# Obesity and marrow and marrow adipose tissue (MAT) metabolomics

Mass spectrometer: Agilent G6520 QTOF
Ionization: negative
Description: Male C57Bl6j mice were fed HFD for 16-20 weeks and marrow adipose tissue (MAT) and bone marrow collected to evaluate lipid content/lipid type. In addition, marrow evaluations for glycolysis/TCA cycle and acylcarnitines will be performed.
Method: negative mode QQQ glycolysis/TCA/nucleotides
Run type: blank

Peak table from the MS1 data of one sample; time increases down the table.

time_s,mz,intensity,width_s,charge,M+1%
102,173.958,7.6e2,16,-,-
102,209.934,7.0e2,22,-,-
102,699.342,6.2e2,9,-,-
102,665.335,5.0e2,11,-,-
102,291.089,4.6e2,8,-,-
102,556.318,4.0e2,5,-,-
102,194.906,3.9e2,5,-,-
103,637.335,6.6e2,11,-,-
103,664.335,5.1e2,11,-,-
103,657.309,4.3e2,6,-,-
103,171.138,3.9e2,7,-,-
104,490.282,7.4e2,19,-,-
104,280.236,4.6e2,23,-,-
104,449.292,4.3e2,10,-,-
104,132.865,3.9e2,9,-,-
105,306.072,6.5e2,7,-,-
105,311.903,5.4e2,6,-,-
105,209.935,5.0e2,8,-,-
105,375.169,3.8e2,7,-,-
105,672.335,3.7e2,13,-,-
105,277.146,3.3e2,7,-,-
106,250.979,5.4e2,7,-,-
106,591.325,4.9e2,7,-,-
106,457.198,3.5e2,7,-,-
107,505.274,6.5e2,10,-,-
107,485.236,5.9e2,7,-,-
107,460.239,5.1e2,9,-,-
107,418.229,5.0e2,15,-,-
107,358.157,4.2e2,25,-,-
108,697.349,7.3e2,10,-,-
108,186.974,6.1e2,15,-,-
108,419.215,5.8e2,18,-,-
108,605.338,4.8e2,16,-,-
109,673.329,8.0e2,15,-,-
109,486.256,6.1e2,9,-,-
109,727.358,5.5e2,25,-,-
109,416.270,5.3e2,15,-,-
109,556.323,4.9e2,8,-,-
109,401.188,4.8e2,11,-,-
109,679.340,3.3e2,8,-,-
110,631.279,7.2e2,12,-,-
110,555.247,6.1e2,18,-,-
110,473.245,5.5e2,6,-,-
110,665.328,5.4e2,13,-,-
110,683.334,5.1e2,15,-,-
110,577.269,4.6e2,8,-,-
110,689.332,4.5e2,5,-,-
110,625.292,4.4e2,10,-,-
110,620.292,3.6e2,7,-,-
111,130.086,8.3e2,34,-,-
111,300.929,7.7e2,10,-,-
111,499.276,7.3e2,6,-,-
111,425.167,7.1e2,24,-,-
111,691.319,6.7e2,16,-,-
111,583.275,6.4e2,12,-,-
111,657.300,6.3e2,16,-,-
111,571.259,5.3e2,22,-,-
111,627.291,4.9e2,10,-,-
111,563.273,4.1e2,10,-,-
111,589.265,4.0e2,11,-,-
111,155.866,3.9e2,7,-,-
111,684.607,3.8e2,8,-,-
111,135.894,3.5e2,5,-,-
112,165.042,7.7e2,7,-,-
112,573.242,7.7e2,10,-,-
112,298.047,7.4e2,8,-,-
112,599.272,7.3e2,8,-,-
112,425.172,6.0e2,13,-,-
112,613.276,5.9e2,8,-,-
112,595.275,5.4e2,13,-,-
112,523.239,4.9e2,9,-,-
112,659.304,4.8e2,17,-,-
112,733.340,3.5e2,8,-,-
112,695.338,3.3e2,7,-,-
113,673.318,7.5e2,6,-,-
113,393.278,7.5e2,13,-,-
113,573.252,7.2e2,15,-,-
113,564.341,6.9e2,11,-,-
113,455.188,6.3e2,13,-,-
113,597.280,6.2e2,9,-,-
113,123.012,6.1e2,8,-,-
113,453.190,6.0e2,14,-,-
113,539.245,5.6e2,6,-,-
113,603.272,5.4e2,7,-,-
114,557.245,7.8e2,21,-,-
114,601.266,7.2e2,14,-,-
114,313.079,6.7e2,15,-,-
114,569.256,5.8e2,15,-,-
114,641.299,5.7e2,17,-,-
114,531.262,5.7e2,5,-,-
114,547.255,5.4e2,6,-,-
114,431.203,4.8e2,8,-,-
114,168.984,3.8e2,11,-,-
115,587.262,4.0e2,10,-,-
115,381.142,3.7e2,10,-,-
116,299.045,7.6e2,12,-,-
116,373.066,6.7e2,10,-,-
116,119.036,6.4e2,6,-,-
116,565.279,5.6e2,7,-,-
116,451.206,4.7e2,5,-,-
116,519.242,3.4e2,7,-,-
118,227.203,7.1e2,9,-,-
118,222.951,5.7e2,15,-,-
118,269.246,5.6e2,11,-,-
119,539.236,5.4e2,11,-,-
119,136.894,4.1e2,7,-,-
120,411.170,5.3e2,18,-,-
120,369.143,3.5e2,7,-,-
122,577.256,3.9e2,14,-,-
123,268.802,7.4e2,8,-,-
123,270.798,7.3e2,8,-,-
123,575.244,6.4e2,12,-,-
123,94.925,5.8e2,18,-,-
123,266.805,5.6e2,9,-,-
123,92.928,4.8e2,11,-,-
124,483.212,6.3e2,13,-,-
124,457.180,4.6e2,9,-,-
125,439.182,4.9e2,6,-,-
127,427.174,7.1e2,32,-,-
127,411.176,4.5e2,12,-,-
127,615.281,4.1e2,8,-,-
128,431.182,4.8e2,14,-,-
129,371.151,6.7e2,18,-,-
129,263.054,4.4e2,22,-,-
130,503.224,5.6e2,8,-,-
131,955.969,6.7e2,15,-,-
131,383.145,5.5e2,11,-,-
132,459.186,4.4e2,17,-,-
132,471.206,4.1e2,7,-,-
133,633.290,4.7e2,14,-,-
134,573.243,8.0e2,9,-,-
134,387.148,7.7e2,13,-,-
134,561.245,6.9e2,17,-,-
134,617.283,6.9e2,8,-,-
134,429.184,6.4e2,18,-,-
134,689.318,5.4e2,7,-,-
134,481.230,5.2e2,9,-,-
134,539.256,4.5e2,4,-,-
135,532.298,8.3e2,4,-,-
135,593.261,7.8e2,5,-,-
135,457.185,5.7e2,11,-,-
135,447.189,4.8e2,9,-,-
136,136.891,7.6e2,6,-,-
136,680.960,3.6e2,4,-,-
137,249.973,4.7e2,8,-,-
139,503.278,4.1e2,4,-,-
140,489.281,4.7e2,9,-,-
142,461.265,4.8e2,19,-,-
143,325.186,3.7e2,4,-,-
145,339.034,5.1e2,17,-,-
145,268.903,3.7e2,5,-,-
146,277.145,8.1e2,22,-,-
148,310.903,7.7e2,8,-,-
148,130.086,5.5e2,16,-,-
149,312.908,7.3e2,63,-,-
149,461.276,4.5e2,9,-,-
149,209.936,3.8e2,4,-,-
149,980.018,3.7e2,15,-,-
150,293.180,4.6e2,12,-,-
151,249.973,7.0e2,10,-,-
152,261.057,7.2e2,27,-,-
152,171.138,5.0e2,17,-,-
152,272.883,4.9e2,17,-,-
152,327.015,3.2e2,10,-,-
155,269.247,6.6e2,27,-,-
155,339.201,6.6e2,8,-,-
158,336.897,4.4e2,19,-,-
160,310.905,7.8e2,7,-,-
160,272.885,6.3e2,18,-,-
161,487.289,4.8e2,6,-,-
162,311.296,8.2e2,9,-,-
162,325.021,7.2e2,22,-,-
162,258.919,7.1e2,10,-,-
163,249.975,6.8e2,12,-,-
166,154.948,6.5e2,20,-,-
167,585.345,7.6e2,122,-,-
168,327.018,5.2e2,13,-,-
169,171.138,5.8e2,42,-,-
169,297.277,5.4e2,6,-,-
171,280.240,7.6e2,26,-,-
171,162.838,4.3e2,22,-,-
172,209.933,5.8e2,24,-,-
172,289.910,4.3e2,21,-,-
175,261.055,6.2e2,10,-,-
175,215.035,5.0e2,23,-,-
175,270.902,4.1e2,11,-,-
177,251.096,6.2e2,10,-,-
177,199.170,3.7e2,14,-,-
179,248.045,5.0e2,24,-,-
180,280.237,6.1e2,21,-,-
180,267.234,4.5e2,11,-,-
180,277.214,4.1e2,14,-,-
181,209.935,5.9e2,41,-,-
181,285.102,3.7e2,8,-,-
183,176.045,4.8e2,36,-,-
183,329.095,4.2e2,11,-,-
183,289.912,4.2e2,11,-,-
184,339.032,5.4e2,12,-,-
185,311.907,5.0e2,15,-,-
185,299.200,3.3e2,9,-,-
187,503.275,3.5e2,22,-,-
188,160.841,5.6e2,26,-,-
189,330.919,4.6e2,26,-,-
190,311.295,4.0e2,12,-,-
191,249.975,6.1e2,24,-,-
191,215.035,5.9e2,7,-,-
191,336.901,5.7e2,20,-,-
191,345.087,5.2e2,12,-,-
191,586.352,3.8e2,8,-,-
192,112.051,7.0e2,43,-,-
192,258.923,6.8e2,33,-,-
192,114.056,4.2e2,8,-,-
193,303.234,7.9e2,62,-,-
193,366.887,7.3e2,21,-,-
193,274.054,6.9e2,29,-,-
193,621.322,5.1e2,38,-,-
193,168.992,4.1e2,6,-,-
195,261.059,5.9e2,32,-,-
196,327.017,6.2e2,26,-,-
196,586.347,3.4e2,9,-,-
197,272.884,6.4e2,18,-,-
200,285.271,5.9e2,9,-,-
201,154.946,4.9e2,15,-,-
202,327.021,6.8e2,5,-,-
202,248.044,4.1e2,13,-,-
204,274.051,5.6e2,22,-,-
206,339.036,6.1e2,37,-,-
207,241.215,6.0e2,15,-,-
207,162.839,4.7e2,30,-,-
209,197.808,3.5e2,8,-,-
211,134.893,5.7e2,50,-,-
211,621.321,3.6e2,20,-,-
213,258.922,5.9e2,25,-,-
213,327.018,5.9e2,13,-,-
213,285.268,3.7e2,7,-,-
213,336.896,3.2e2,11,-,-
215,160.843,4.1e2,16,-,-
216,303.237,6.7e2,19,-,-
216,487.282,4.4e2,35,-,-
219,293.178,5.5e2,18,-,-
219,366.887,4.5e2,7,-,-
220,327.021,4.8e2,9,-,-
220,157.123,4.5e2,23,-,-
223,312.909,5.2e2,16,-,-
223,329.093,3.7e2,7,-,-
224,312.905,5.2e2,75,-,-
224,248.045,4.5e2,14,-,-
227,366.891,5.6e2,6,-,-
228,339.034,7.1e2,92,-,-
229,274.055,6.7e2,16,-,-
229,199.170,4.7e2,6,-,-
229,336.896,4.3e2,17,-,-
229,249.972,3.9e2,8,-,-
230,280.237,6.1e2,31,-,-
230,248.046,3.9e2,12,-,-
231,258.925,7.8e2,16,-,-
231,346.879,4.3e2,16,-,-
231,162.842,3.7e2,5,-,-
232,470.256,3.4e2,13,-,-
233,119.036,6.0e2,46,-,-
233,261.056,6.0e2,41,-,-
233,171.139,4.8e2,9,-,-
234,154.945,4.0e2,12,-,-
234,176.044,3.5e2,12,-,-
235,274.051,6.7e2,5,-,-
236,157.122,4.3e2,12,-,-
238,327.018,7.4e2,29,-,-
239,241.217,6.8e2,44,-,-
239,248.041,4.0e2,17,-,-
243,249.977,3.9e2,10,-,-
244,285.273,5.3e2,11,-,-
244,272.884,5.2e2,13,-,-
244,162.838,3.7e2,4,-,-
246,980.016,3.7e2,13,-,-
248,274.051,6.9e2,24,-,-
248,162.840,4.5e2,6,-,-
250,157.123,5.3e2,16,-,-
252,366.887,5.6e2,19,-,-
254,258.921,6.9e2,33,-,-
254,290.902,3.6e2,8,-,-
254,461.271,3.5e2,9,-,-
255,209.933,5.7e2,7,-,-
255,289.911,4.2e2,13,-,-
256,160.842,5.8e2,62,-,-
256,257.239,4.4e2,12,-,-
257,171.139,4.6e2,15,-,-
257,489.275,3.5e2,11,-,-
258,194.907,5.6e2,17,-,-
260,154.947,5.7e2,19,-,-
260,209.936,4.4e2,11,-,-
260,285.270,4.0e2,7,-,-
261,249.976,4.3e2,16,-,-
262,310.901,7.4e2,10,-,-
266,248.048,3.3e2,7,-,-
267,270.898,3.8e2,8,-,-
270,171.138,3.6e2,24,-,-
272,248.044,5.6e2,17,-,-
273,241.220,5.7e2,7,-,-
274,154.947,5.2e2,8,-,-
274,329.093,4.5e2,49,-,-
274,980.016,3.5e2,7,-,-
275,345.092,6.4e2,59,-,-
275,487.280,5.4e2,46,-,-
277,130.087,7.6e2,17,-,-
277,258.925,4.9e2,10,-,-
279,621.326,3.3e2,19,-,-
280,289.910,4.5e2,9,-,-
280,112.051,4.2e2,12,-,-
288,336.897,6.0e2,4,-,-
291,312.906,4.6e2,10,-,-
292,327.017,6.0e2,32,-,-
294,134.894,4.8e2,51,-,-
297,209.935,3.5e2,7,-,-
301,980.015,4.6e2,14,-,-
303,269.246,7.4e2,35,-,-
303,261.058,6.2e2,13,-,-
303,274.050,5.2e2,10,-,-
306,130.085,5.9e2,11,-,-
307,268.902,7.3e2,122,-,-
307,312.906,5.5e2,17,-,-
307,289.909,4.8e2,15,-,-
307,209.933,3.3e2,9,-,-
309,366.886,6.1e2,32,-,-
309,270.897,5.0e2,39,-,-
309,285.270,3.5e2,23,-,-
310,303.232,8.3e2,57,-,-
311,248.045,4.9e2,8,-,-
311,487.282,4.3e2,18,-,-
311,621.323,4.3e2,8,-,-
315,261.059,5.2e2,6,-,-
316,162.838,4.7e2,69,-,-
316,134.896,3.5e2,9,-,-
317,249.974,3.7e2,26,-,-
317,272.885,3.4e2,8,-,-
319,585.344,6.8e2,34,-,-
322,119.036,6.6e2,52,-,-
324,194.905,5.4e2,59,-,-
324,366.888,5.2e2,19,-,-
325,241.217,7.0e2,36,-,-
328,487.281,4.2e2,14,-,-
328,330.920,3.9e2,11,-,-
329,621.321,3.6e2,8,-,-
331,176.045,5.9e2,35,-,-
334,269.248,7.6e2,14,-,-
334,248.042,3.9e2,21,-,-
335,280.239,7.6e2,16,-,-
335,168.987,4.3e2,7,-,-
339,303.233,7.9e2,35,-,-
339,171.136,5.3e2,13,-,-
340,232.994,4.4e2,8,-,-
340,345.094,4.2e2,8,-,-
341,366.888,4.8e2,10,-,-
342,980.022,4.0e2,10,-,-
345,272.883,4.6e2,28,-,-
345,487.283,3.4e2,6,-,-
346,194.907,6.2e2,67,-,-
349,269.246,5.2e2,7,-,-
349,270.900,3.3e2,8,-,-
350,258.922,7.3e2,16,-,-
350,209.935,3.8e2,11,-,-
351,249.974,4.2e2,8,-,-
351,257.236,4.2e2,12,-,-
352,171.137,5.4e2,5,-,-
353,268.899,4.0e2,4,-,-
354,292.896,8.2e2,7,-,-
354,280.237,7.5e2,44,-,-
354,311.170,3.9e2,22,-,-
356,160.842,5.1e2,36,-,-
357,285.269,5.3e2,9,-,-
359,124.007,7.9e2,23,-,-
359,119.034,6.8e2,14,-,-
359,197.809,3.3e2,10,-,-
360,134.893,5.5e2,14,-,-
361,345.096,5.8e2,11,-,-
361,92.928,3.8e2,15,-,-
362,285.272,4.8e2,8,-,-
363,345.091,6.5e2,19,-,-
363,346.879,4.4e2,11,-,-
364,310.902,8.3e2,16,-,-
364,327.018,5.6e2,17,-,-
364,316.063,3.8e2,5,-,-
370,268.904,6.7e2,18,-,-
371,162.841,4.9e2,11,-,-
371,272.886,4.0e2,7,-,-
372,269.249,6.6e2,11,-,-
373,312.906,5.9e2,31,-,-
373,316.063,4.1e2,4,-,-
374,176.045,5.0e2,13,-,-
374,290.904,3.7e2,8,-,-
375,327.018,6.4e2,38,-,-
375,501.263,4.0e2,6,-,-
376,250.040,3.8e2,14,-,-
379,287.912,8.2e2,37,-,-
380,487.284,6.1e2,38,-,-
380,331.100,4.5e2,9,-,-
380,270.900,4.2e2,12,-,-
380,332.918,3.4e2,8,-,-
380,174.954,3.2e2,8,-,-
381,171.139,3.3e2,16,-,-
382,303.236,7.6e2,21,-,-
